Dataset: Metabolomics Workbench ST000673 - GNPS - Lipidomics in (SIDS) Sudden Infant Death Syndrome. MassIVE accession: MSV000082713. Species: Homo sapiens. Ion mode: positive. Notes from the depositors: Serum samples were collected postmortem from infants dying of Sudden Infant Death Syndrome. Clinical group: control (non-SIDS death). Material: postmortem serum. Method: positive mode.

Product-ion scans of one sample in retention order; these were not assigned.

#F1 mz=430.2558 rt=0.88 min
```text
(88.114,75)
(105.073,5)
(115.077,7)
(119.085,8)
(133.065,97)
(251.126,27)
(261.105,4)
(263.126,21)
(279.125,58)
(283.057,5)
(377.295,6)
(385.199,17)
(395.184,26)
(395.285,14)
(413.197,98)
(430.253,100)
```

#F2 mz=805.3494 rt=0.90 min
```text
(391.157,10)
(391.187,15)
(407.186,7)
(421.206,6)
(437.193,100)
```

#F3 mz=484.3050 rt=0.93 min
```text
(59.052,1)
(88.078,2)
(88.114,31)
(100.113,5)
(159.137,2)
(173.154,2)
(251.125,1)
(291.216,1)
(389.353,2)
(397.202,2)
(403.357,8)
(413.340,8)
(421.372,1)
(431.352,15)
(449.360,11)
(467.362,21)
(484.301,100)
```

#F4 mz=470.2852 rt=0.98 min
```text
(74.098,22)
(89.063,8)
(102.126,8)
(103.080,13)
(133.088,14)
(159.138,18)
(263.125,13)
(389.337,100)
(399.318,11)
(411.112,11)
(416.354,9)
(417.332,36)
(417.347,10)
(429.143,34)
(434.370,7)
(435.343,37)
(453.237,24)
(453.362,59)
(453.455,7)
(461.826,10)
(461.843,26)
(470.290,93)
```

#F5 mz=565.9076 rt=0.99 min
```text
(59.054,2)
(89.061,2)
(103.075,2)
(115.111,1)
(133.088,2)
(145.125,2)
(147.102,2)
(148.101,1)
(159.137,4)
(189.152,1)
(191.122,2)
(205.138,2)
(231.195,2)
(249.173,2)
(254.207,2)
(337.222,2)
(353.215,2)
(493.173,10)
(549.244,5)
(557.393,14)
(557.414,4)
(565.911,100)
```

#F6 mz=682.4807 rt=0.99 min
```text
(89.061,3)
(115.113,2)
(159.139,5)
(230.247,2)
(249.173,3)
(505.179,7)
(570.332,2)
(578.181,7)
(622.184,48)
(673.966,2)
(674.466,2)
(682.482,100)
```

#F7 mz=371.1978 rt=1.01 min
```text
(59.063,100)
(185.128,7)
(268.263,33)
(289.175,4)
(315.135,7)
(371.196,93)
```

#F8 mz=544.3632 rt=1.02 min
```text
(88.078,2)
(88.113,21)
(119.088,2)
(161.126,2)
(230.244,4)
(231.245,4)
(232.246,4)
(263.129,2)
(439.246,3)
(454.093,2)
(456.273,2)
(457.246,5)
(457.301,6)
(484.113,8)
(491.368,8)
(491.396,2)
(509.299,2)
(509.376,2)
(527.301,3)
(535.863,2)
(535.890,2)
(544.357,100)
```

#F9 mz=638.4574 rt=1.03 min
```text
(59.053,3)
(89.061,5)
(101.099,1)
(133.088,1)
(159.136,7)
(163.076,7)
(173.148,2)
(182.164,1)
(203.165,2)
(235.156,1)
(277.195,1)
(305.229,2)
(326.231,2)
(343.150,5)
(343.170,1)
(360.177,2)
(526.308,3)
(557.158,2)
(621.421,3)
(629.940,10)
(630.442,4)
(638.452,100)
```

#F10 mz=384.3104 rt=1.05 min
```text
(88.114,23)
(107.083,8)
(157.091,15)
(207.174,8)
(217.118,14)
(233.189,21)
(255.129,13)
(266.279,29)
(283.114,23)
(283.171,9)
(288.931,14)
(301.134,18)
(302.142,100)
(323.990,10)
(325.281,10)
(331.262,29)
(343.236,8)
(349.263,8)
(366.286,23)
(367.185,10)
(367.256,29)
(367.280,20)
```

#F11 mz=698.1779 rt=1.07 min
```text
(521.136,13)
(594.165,19)
(638.155,100)
(656.166,9)
(698.176,47)
```

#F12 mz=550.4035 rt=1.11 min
```text
(59.055,3)
(87.047,3)
(119.049,5)
(119.084,7)
(133.084,4)
(136.089,3)
(159.135,4)
(173.151,3)
(189.146,2)
(203.162,4)
(205.142,5)
(265.103,11)
(272.255,4)
(399.180,12)
(447.315,2)
(477.174,2)
(515.373,6)
(533.235,8)
(533.263,11)
(533.384,5)
(541.888,11)
(550.402,100)
```

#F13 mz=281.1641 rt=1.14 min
```text
(57.074,7)
(122.031,4)
(149.023,53)
(150.026,74)
(151.028,100)
(206.089,5)
(207.091,12)
(225.105,4)
(281.165,30)
```

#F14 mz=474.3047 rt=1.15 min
```text
(257.173,11)
(457.277,100)
```

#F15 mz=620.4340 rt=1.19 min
```text
(257.178,5)
(315.215,7)
(329.230,9)
(343.250,5)
(357.265,7)
(441.284,7)
(499.322,22)
(527.359,11)
(585.394,100)
(603.403,14)
(620.432,60)
```

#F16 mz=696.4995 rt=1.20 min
```text
(133.088,3)
(145.130,2)
(147.103,2)
(159.139,3)
(161.113,1)
(175.128,2)
(191.129,2)
(203.162,3)
(205.141,2)
(235.154,3)
(249.170,2)
(279.184,1)
(351.226,1)
(453.308,2)
(519.140,1)
(581.525,1)
(592.173,1)
(636.150,10)
(636.174,4)
(674.485,1)
(687.984,1)
(696.493,100)
```

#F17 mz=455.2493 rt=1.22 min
```text
(59.063,26)
(88.115,1)
(117.068,1)
(119.086,28)
(133.063,4)
(159.137,2)
(263.133,6)
(284.183,1)
(321.176,2)
(335.146,1)
(377.332,2)
(391.356,2)
(395.156,2)
(395.360,1)
(397.198,2)
(401.339,3)
(414.255,2)
(419.352,2)
(437.357,2)
(446.827,7)
(455.249,100)
```

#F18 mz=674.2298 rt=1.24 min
```text
(614.176,100)
(616.175,22)
(674.222,6)
```

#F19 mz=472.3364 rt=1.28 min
```text
(119.085,38)
(263.127,6)
(391.356,6)
(395.347,7)
(397.196,5)
(401.342,6)
(419.349,10)
(431.170,7)
(455.239,97)
(455.374,10)
(472.340,100)
```

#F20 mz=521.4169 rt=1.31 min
```text
(104.108,12)
(105.111,4)
(184.073,100)
(185.075,29)
(375.363,6)
(391.353,14)
(393.382,5)
(457.410,9)
(461.193,6)
(485.392,8)
(503.332,19)
(503.405,32)
(504.231,7)
(521.414,90)
```

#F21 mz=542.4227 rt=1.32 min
```text
(88.114,34)
(89.062,15)
(100.113,23)
(104.105,8)
(133.084,39)
(146.984,21)
(177.114,13)
(249.110,36)
(291.162,13)
(309.156,9)
(337.277,13)
(371.225,100)
(425.240,8)
(483.246,90)
(488.411,7)
(489.372,9)
(501.179,24)
(501.286,7)
(506.419,7)
(507.408,15)
(524.446,9)
(525.397,78)
```

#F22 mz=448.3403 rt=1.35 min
```text
(223.051,8)
(279.113,5)
(319.049,6)
(335.175,5)
(375.108,17)
(431.173,100)
(448.340,51)
```

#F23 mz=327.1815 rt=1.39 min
```text
(77.039,5)
(88.114,4)
(98.984,35)
(152.056,7)
(174.991,16)
(215.025,15)
(251.000,22)
(251.043,7)
(267.162,100)
(285.176,8)
(291.269,6)
(309.284,5)
```

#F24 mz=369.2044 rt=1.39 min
```text
(119.087,69)
(133.066,4)
(202.128,4)
(267.164,8)
(268.168,40)
(287.133,4)
(327.066,12)
(327.086,6)
(328.193,9)
(334.286,4)
(369.206,100)
```

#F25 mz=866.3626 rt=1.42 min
```text
(521.139,8)
(594.166,15)
(638.156,100)
(656.169,8)
(866.362,89)
```

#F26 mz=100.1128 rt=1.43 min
```text
(55.057,100)
(58.069,7)
(83.087,84)
(100.114,87)
```

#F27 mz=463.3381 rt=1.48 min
```text
(133.084,3)
(156.076,1)
(165.029,2)
(183.098,5)
(183.112,2)
(199.123,1)
(211.129,2)
(221.138,1)
(239.161,7)
(247.159,4)
(247.175,2)
(301.276,2)
(361.101,2)
(367.189,4)
(390.340,2)
(428.305,5)
(445.335,2)
(445.364,2)
(446.127,4)
(446.193,2)
(454.823,4)
(463.338,100)
```

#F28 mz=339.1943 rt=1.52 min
```text
(133.064,42)
(158.996,4)
(189.127,100)
(256.961,5)
```

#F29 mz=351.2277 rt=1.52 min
```text
(83.018,1)
(105.064,1)
(111.119,2)
(127.089,2)
(197.128,2)
(201.128,2)
(225.184,4)
(226.202,2)
(291.236,8)
(293.181,1)
(309.186,2)
(333.242,3)
(351.225,100)
```

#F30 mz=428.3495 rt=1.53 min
```text
(88.113,7)
(100.113,12)
(187.075,8)
(243.145,5)
(299.198,8)
(367.193,13)
(368.198,100)
(369.205,5)
(411.312,10)
(428.349,23)
```

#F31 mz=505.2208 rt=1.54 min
```text
(59.063,89)
(279.108,19)
(364.302,97)
(445.198,72)
(469.406,98)
(488.301,100)
```

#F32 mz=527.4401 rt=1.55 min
```text
(59.064,23)
(95.085,2)
(102.129,1)
(113.097,22)
(198.994,2)
(342.308,1)
(367.201,3)
(415.219,6)
(467.201,2)
(469.317,2)
(483.157,9)
(483.179,2)
(483.203,5)
(486.285,4)
(489.292,4)
(491.291,2)
(491.312,13)
(491.334,2)
(491.369,5)
(492.419,4)
(510.399,11)
(527.438,100)
```

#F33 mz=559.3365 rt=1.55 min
```text
(59.063,36)
(88.114,13)
(190.164,13)
(264.233,10)
(281.241,24)
(281.254,13)
(282.251,25)
(299.260,10)
(300.258,10)
(317.267,22)
(318.269,47)
(373.231,22)
(374.222,10)
(460.425,10)
(470.408,19)
(486.142,20)
(488.416,27)
(506.430,26)
(524.439,100)
(542.193,27)
(542.433,78)
(542.459,25)
```

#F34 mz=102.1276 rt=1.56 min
```text
(58.069,8)
(60.048,78)
(60.085,15)
(72.085,3)
(74.099,5)
(102.129,100)
```

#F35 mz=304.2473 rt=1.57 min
```text
(69.071,24)
(88.079,5)
(111.117,73)
(113.059,25)
(199.169,100)
(212.238,7)
(255.193,7)
(262.978,8)
(269.254,6)
(287.218,46)
(304.250,41)
```

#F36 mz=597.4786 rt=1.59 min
```text
(59.063,100)
(97.079,12)
(219.178,77)
(319.213,28)
(449.251,20)
(496.330,35)
(496.343,21)
(497.330,17)
(497.347,10)
(535.274,29)
(550.156,29)
(580.221,38)
(580.413,23)
```

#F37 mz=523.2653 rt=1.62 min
```text
(73.067,1)
(145.121,1)
(184.074,14)
(185.075,3)
(217.175,1)
(229.003,2)
(303.117,1)
(419.173,1)
(436.174,5)
(437.189,18)
(478.219,4)
(491.241,12)
(505.347,2)
(505.424,1)
(506.263,1)
(506.401,1)
(506.422,2)
(523.264,100)
```

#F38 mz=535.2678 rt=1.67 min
```text
(59.064,15)
(221.157,1)
(255.155,5)
(398.058,1)
(414.961,1)
(437.196,1)
(453.192,1)
(476.219,2)
(477.215,1)
(517.382,2)
(517.413,1)
(533.544,1)
(535.265,100)
```

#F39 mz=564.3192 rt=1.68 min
```text
(88.112,21)
(229.002,5)
(247.165,5)
(279.121,4)
(339.249,69)
(340.254,100)
(413.191,8)
(435.168,9)
(477.216,12)
(547.263,14)
(564.318,80)
```

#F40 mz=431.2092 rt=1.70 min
```text
(57.071,1)
(95.031,2)
(140.987,2)
(161.072,2)
(161.096,3)
(225.042,6)
(225.067,5)
(337.178,1)
(337.201,1)
(349.212,16)
(396.288,3)
(414.286,1)
(431.211,100)
```

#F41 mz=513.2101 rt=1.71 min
```text
(250.985,14)
(327.203,9)
(328.205,9)
(457.152,100)
(496.392,22)
(513.213,48)
```

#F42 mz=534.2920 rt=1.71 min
```text
(104.110,4)
(119.084,4)
(120.095,1)
(221.148,1)
(343.193,4)
(353.197,2)
(377.084,4)
(408.235,1)
(439.124,1)
(475.205,3)
(475.220,14)
(481.335,2)
(481.366,3)
(485.284,3)
(493.140,2)
(499.395,1)
(516.406,3)
(517.203,6)
(517.264,14)
(517.343,3)
(517.397,6)
(534.294,100)
```

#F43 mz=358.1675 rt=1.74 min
```text
(152.059,4)
(228.093,4)
(256.967,16)
(323.295,8)
(341.093,100)
(341.258,7)
(358.172,61)
```

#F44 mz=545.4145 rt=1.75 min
```text
(104.108,2)
(113.096,7)
(114.099,2)
(146.982,2)
(184.077,2)
(263.127,2)
(340.276,1)
(343.189,3)
(426.119,1)
(441.282,2)
(477.216,1)
(485.103,2)
(485.204,6)
(485.260,3)
(485.294,5)
(486.264,19)
(527.398,4)
(527.439,1)
(528.303,4)
(545.413,100)
```

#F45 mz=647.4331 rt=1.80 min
```text
(343.191,100)
(367.202,5)
(617.188,7)
(630.200,4)
(647.430,87)
```

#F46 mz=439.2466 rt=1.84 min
```text
(135.082,6)
(263.125,4)
(319.193,100)
(320.201,5)
(379.216,21)
(439.244,42)
```

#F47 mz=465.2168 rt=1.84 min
```text
(119.086,10)
(129.072,5)
(131.089,5)
(197.076,6)
(220.124,27)
(223.145,7)
(225.067,8)
(235.148,100)
(237.162,29)
(259.021,4)
(281.111,10)
(297.177,6)
(299.122,5)
(313.130,14)
(331.144,52)
(345.201,4)
(430.334,6)
(430.351,6)
(448.349,8)
(465.214,33)
```

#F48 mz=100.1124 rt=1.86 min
```text
(55.058,100)
(83.089,67)
(100.114,93)
```

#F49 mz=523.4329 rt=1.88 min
```text
(59.064,17)
(104.108,18)
(105.110,5)
(125.001,10)
(184.074,100)
(185.076,26)
(258.109,7)
(340.288,9)
(359.182,6)
(505.343,60)
(505.414,19)
(521.681,4)
(523.440,17)
```

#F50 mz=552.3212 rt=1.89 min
```text
(59.066,5)
(88.114,100)
(119.092,6)
(229.003,11)
(235.136,5)
(235.148,5)
(235.163,11)
(237.163,22)
(295.228,8)
(313.123,14)
(371.095,9)
(435.172,12)
(440.184,7)
(451.162,12)
(465.210,10)
(492.135,8)
(492.165,13)
(499.374,8)
(535.293,16)
(535.322,5)
(535.380,12)
(535.419,16)
```

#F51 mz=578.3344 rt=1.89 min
```text
(88.113,31)
(229.001,4)
(379.104,1)
(435.167,16)
(449.141,2)
(457.200,2)
(491.227,4)
(533.279,3)
(578.332,100)
```

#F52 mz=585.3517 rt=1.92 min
```text
(59.064,15)
(113.097,4)
(171.149,10)
(251.199,1)
(361.225,6)
(406.392,1)
(437.197,1)
(473.262,4)
(473.280,1)
(525.226,1)
(525.239,1)
(532.434,1)
(550.435,1)
(550.455,5)
(553.271,1)
(567.400,3)
(567.458,2)
(568.465,6)
(585.351,100)
```

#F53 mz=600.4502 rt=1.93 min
```text
(74.099,1)
(88.114,9)
(89.061,2)
(113.096,2)
(133.087,2)
(177.110,1)
(184.072,5)
(219.178,2)
(220.178,2)
(221.133,1)
(359.080,1)
(371.216,1)
(377.088,1)
(415.248,15)
(417.156,2)
(449.184,1)
(471.228,2)
(544.321,1)
(544.342,5)
(583.248,2)
(583.438,2)
(600.456,100)
```

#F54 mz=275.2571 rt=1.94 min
```text
(88.108,18)
(89.060,13)
(112.084,7)
(113.952,24)
(192.077,9)
(214.964,32)
(216.127,37)
(240.120,15)
(256.966,100)
(257.205,20)
(258.133,41)
(275.258,42)
```

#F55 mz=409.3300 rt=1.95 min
```text
(137.100,2)
(149.023,5)
(150.023,3)
(151.077,3)
(163.077,5)
(165.092,9)
(167.031,3)
(177.096,12)
(191.106,5)
(219.135,4)
(229.160,2)
(237.160,3)
(247.168,2)
(279.020,4)
(293.216,5)
(307.219,4)
(335.251,4)
(355.283,4)
(391.281,4)
(391.308,8)
(392.290,4)
(409.327,100)
```

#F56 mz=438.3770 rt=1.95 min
```text
(89.060,10)
(133.085,18)
(155.011,4)
(177.115,4)
(195.119,5)
(239.146,95)
(266.284,50)
(284.293,26)
(364.261,6)
(420.283,27)
(421.345,47)
(421.364,17)
(438.379,100)
```

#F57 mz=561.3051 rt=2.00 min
```text
(59.064,10)
(59.088,1)
(210.193,1)
(243.012,1)
(245.224,1)
(263.163,1)
(263.235,1)
(299.256,1)
(437.184,2)
(473.260,6)
(481.417,2)
(508.442,1)
(512.312,1)
(532.315,3)
(532.340,11)
(544.472,2)
(561.305,100)
```

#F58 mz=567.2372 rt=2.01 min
```text
(59.063,17)
(59.079,3)
(104.111,1)
(451.219,1)
(473.261,1)
(489.319,1)
(493.289,1)
(507.301,1)
(507.335,3)
(513.421,2)
(526.238,13)
(531.452,1)
(532.437,2)
(549.447,3)
(550.447,4)
(565.434,1)
(567.235,100)
```

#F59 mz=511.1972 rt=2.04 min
```text
(104.108,21)
(105.111,6)
(125.000,6)
(184.073,100)
(185.076,29)
(328.292,6)
(455.135,7)
(493.346,57)
(511.196,15)
```

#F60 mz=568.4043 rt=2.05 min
```text
(184.073,12)
(492.344,6)
(510.354,100)
(533.218,9)
(551.230,5)
(568.405,18)
```

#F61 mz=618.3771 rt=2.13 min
```text
(88.113,25)
(531.270,3)
(559.164,3)
(618.373,100)
```

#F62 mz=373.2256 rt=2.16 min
```text
(246.229,4)
(295.191,100)
(313.214,13)
(315.156,5)
(332.178,5)
(355.218,28)
(356.115,11)
(356.180,9)
(356.303,14)
```

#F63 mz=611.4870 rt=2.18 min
```text
(295.194,100)
(313.203,4)
(355.213,9)
(551.431,91)
```
